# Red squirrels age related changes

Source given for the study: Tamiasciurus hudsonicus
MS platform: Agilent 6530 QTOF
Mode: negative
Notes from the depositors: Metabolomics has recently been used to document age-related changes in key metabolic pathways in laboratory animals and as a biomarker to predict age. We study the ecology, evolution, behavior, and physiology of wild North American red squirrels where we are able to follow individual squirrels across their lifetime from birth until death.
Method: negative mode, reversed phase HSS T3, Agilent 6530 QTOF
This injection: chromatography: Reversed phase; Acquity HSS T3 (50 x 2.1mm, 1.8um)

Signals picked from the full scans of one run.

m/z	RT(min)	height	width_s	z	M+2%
141.017	2.12	1.9e3	6	-	-
187.108	2.12	1.9e3	6	-	-
492.235	2.14	4.7e3	6	1	31
524.245	2.14	2.2e3	5	1	-
955.972	2.15	4.2e3	5	1	-
967.003	2.15	1.9e3	17	-	-
514.215	2.15	1.8e3	4	1	34
197.063	2.15	1.4e3	8	-	-
177.026	2.17	2.3e3	9	-	-
305.054	2.17	2.1e3	5	-	-
140.986	2.19	1.9e3	24	-	-
246.007	2.21	3.9e3	19	-	-
207.075	2.23	4.2e3	10	-	-
190.050	2.23	2.3e3	8	-	-
293.057	2.25	2.9e3	15	-	-
222.028	2.25	2.6e3	9	-	-
181.036	2.26	6.4e3	4	1	-
303.082	2.26	1.7e3	10	1	-
227.997	2.28	1.6e3	7	-	-
255.822	2.28	3.7e3	46	-	-
257.819	2.28	3.1e3	46	-	-
833.834	2.28	1.8e3	3	2	-
164.941	2.28	1.7e3	20	-	-
164.035	2.28	1.5e3	16	-	-
348.070	2.29	2.2e3	5	-	-
394.075	2.29	2.0e3	5	-	-
384.048	2.29	1.8e3	5	1	39
160.842	2.30	1.1e4	64	-	-
117.053	2.30	1.7e3	11	-	-
195.811	2.30	1.6e3	14	-	-
197.807	2.30	1.6e3	17	-	-
183.027	2.33	5.0e3	14	1	-
173.000	2.33	2.8e3	14	-	-
365.135	2.33	1.7e3	13	-	-
178.977	2.42	1.8e3	36	-	-
174.956	2.44	3.8e3	34	-	-
185.043	2.46	1.8e3	5	-	-
275.055	2.48	3.6e3	4	-	-
197.066	2.49	1.7e3	17	-	-
215.033	2.50	6.4e3	9	-	-
289.945	2.50	3.5e3	8	-	-
217.028	2.50	2.0e3	8	-	-
291.941	2.51	2.1e3	9	-	-
293.055	2.52	4.8e3	6	-	-
425.215	2.52	3.9e3	4	1	-
131.035	2.52	3.5e3	9	-	-
294.035	2.52	2.4e3	5	-	-
461.192	2.53	3.0e3	4	1	40
300.046	2.53	2.7e3	10	1	-
290.014	2.53	1.9e3	9	-	-
295.049	2.53	1.6e3	6	-	-
245.114	2.54	8.0e3	4	1	-
260.059	2.55	4.3e3	8	1	16
200.048	2.55	2.6e3	8	-	-
344.133	2.55	2.4e3	9	1	-
222.030	2.56	9.7e3	9	1	32
294.031	2.56	2.6e3	10	-	-
445.120	2.56	2.4e3	7	-	-
413.104	2.56	2.3e3	8	1	-
284.015	2.56	1.7e3	10	-	-
340.139	2.56	1.5e3	6	-	-
564.193	2.57	5.1e3	7	1	9
683.267	2.57	4.8e3	6	1	10
419.118	2.57	3.4e3	7	1	-
329.149	2.57	1.6e3	6	-	-
538.194	2.57	1.6e3	6	1	-
237.065	2.58	1.9e3	8	-	-
217.118	2.58	1.9e3	5	-	-
87.046	2.58	1.6e3	8	-	-
419.047	2.58	1.5e3	7	1	44
343.066	2.58	1.9e3	4	-	-
109.029	2.58	1.6e3	7	-	-
304.115	2.58	1.5e3	8	-	-
59.014	2.60	2.0e3	6	-	-
204.983	2.61	1.6e3	4	-	-
204.981	2.62	1.7e3	14	-	-
355.036	2.62	1.7e3	7	1	-
141.016	2.63	1.7e3	6	-	-
473.236	2.64	1.6e3	5	-	-
221.072	2.66	1.5e3	11	-	-
217.064	2.67	6.2e3	5	1	-
219.076	2.68	2.6e3	9	-	-
217.112	2.68	1.6e3	4	-	-
698.324	2.71	2.6e3	4	1	-
164.936	2.73	1.6e3	14	-	-
102.956	2.74	1.5e3	26	-	-
180.973	2.78	1.7e3	51	-	-
465.214	2.79	2.0e3	3	-	-
464.216	2.80	6.9e3	5	1	6
486.197	2.80	1.7e3	5	1	-
164.940	2.80	1.6e3	13	-	-
168.030	2.83	2.7e3	4	-	-
190.927	2.83	1.5e3	60	-	-
132.867	2.84	1.5e3	57	-	-
178.977	2.87	1.9e3	60	-	-
309.109	2.88	1.9e3	4	-	-
131.034	2.88	1.6e3	7	-	-
227.996	2.93	1.9e3	9	-	-
598.319	2.94	2.7e3	4	1	-
179.055	2.96	2.0e3	56	-	-
295.958	2.98	1.8e3	5	-	-
185.043	2.99	1.9e3	11	-	-
174.956	3.03	5.2e3	27	-	-
844.417	3.08	1.7e3	4	1	-
194.045	3.10	2.1e3	5	-	-
117.055	3.11	9.2e3	11	-	-
240.978	3.12	4.4e3	7	-	-
207.836	3.13	1.5e3	49	-	-
368.973	3.13	3.2e3	5	1	-
230.952	3.13	2.6e3	8	-	-
225.083	3.13	1.5e3	3	-	-
260.023	3.16	2.9e3	16	-	-
150.055	3.16	1.9e3	7	-	-
205.839	3.17	1.6e3	49	-	-
174.956	3.27	4.6e3	5	-	-
356.098	3.29	2.6e3	5	1	-
471.294	3.33	2.8e3	5	1	-
174.959	3.34	4.7e3	3	-	-
218.103	3.38	4.5e3	5	1	-
446.993	3.42	2.6e3	5	1	-
257.819	3.42	2.2e3	47	-	-
279.989	3.43	7.1e3	7	1	-
255.822	3.43	2.6e3	45	-	-
269.961	3.44	3.5e3	6	1	42
176.037	3.44	1.6e3	6	-	-
352.047	3.47	3.0e3	8	1	-
890.351	3.48	2.3e3	5	1	-
242.934	3.48	1.9e3	11	-	-
868.370	3.49	1.0e4	4	1	14
185.043	3.49	7.9e3	13	-	-
218.997	3.49	4.0e3	10	-	-
119.043	3.49	2.4e3	4	-	-
241.920	3.49	1.8e3	9	-	-
370.079	3.51	2.1e3	9	1	-
177.012	3.51	1.5e3	11	-	-
124.040	3.53	2.4e3	5	-	-
257.101	3.58	4.6e3	10	-	-
175.013	3.59	4.8e3	12	-	-
71.051	3.60	3.3e3	12	-	-
343.127	3.62	5.2e3	4	1	49
253.119	3.63	2.6e3	4	-	-
265.132	3.63	2.1e3	5	-	-
229.155	3.64	9.8e3	5	1	-
438.075	3.64	1.9e3	7	1	59
221.093	3.65	2.0e3	6	-	-
273.064	3.67	8.9e3	10	-	-
655.225	3.67	2.4e3	5	1	-
433.145	3.68	5.9e3	6	1	6
657.222	3.68	3.3e3	6	1	60
841.306	3.68	3.2e3	5	1	68
301.064	3.68	3.0e3	9	-	-
489.109	3.68	2.6e3	8	1	-
491.117	3.68	2.2e3	7	-	-
497.140	3.68	2.1e3	7	1	101
249.087	3.68	2.0e3	7	-	-
870.258	3.68	1.6e3	6	1	73
145.050	3.68	5.7e3	5	1	-
243.051	3.68	3.6e3	7	1	-
265.033	3.68	2.4e3	7	-	-
651.204	3.68	2.2e3	5	1	65
207.076	3.68	1.8e3	6	-	-
497.130	3.68	1.8e3	5	1	-
493.119	3.68	1.8e3	6	1	-
487.114	3.69	1.9e3	9	1	-
299.071	3.70	4.0e3	9	-	-
526.234	3.71	4.6e3	8	1	15
253.062	3.71	4.0e3	8	1	-
562.210	3.71	2.0e3	6	1	37
333.040	3.72	2.1e3	9	-	-
217.029	3.72	1.5e3	21	-	-
339.059	3.73	2.6e3	11	-	-
215.033	3.75	2.8e3	21	-	-
400.164	3.93	1.7e3	4	-	-
249.038	3.93	1.7e3	7	-	-
308.136	3.94	1.6e3	4	-	-
264.110	3.95	5.7e3	4	1	-
433.197	3.95	3.7e3	7	1	38
281.099	3.95	3.3e3	5	1	-
473.193	3.95	2.8e3	4	1	49
203.079	3.96	1.5e3	7	-	-
281.101	3.97	3.8e3	5	-	-
422.115	3.97	2.9e3	4	1	-
203.002	3.98	8.3e3	10	-	-
157.050	4.07	1.6e3	5	-	-
370.078	4.08	3.0e3	5	1	-
779.418	4.10	6.5e3	5	1	12
197.024	4.10	1.5e3	21	-	-
716.322	4.13	2.4e3	4	1	-
195.052	4.15	5.3e3	8	1	-
164.930	4.16	1.5e3	30	-	-
190.054	4.18	1.5e3	5	-	-
245.128	4.19	2.8e3	6	1	-
212.002	4.20	7.1e3	6	1	7
186.056	4.20	3.0e3	6	-	-
291.084	4.21	2.3e3	57	-	-
215.032	4.22	1.7e3	17	-	-
625.306	4.26	4.2e3	6	1	-
661.282	4.26	1.4e3	7	1	42
178.977	4.27	2.1e3	45	-	-
958.532	4.28	2.2e3	4	1	-
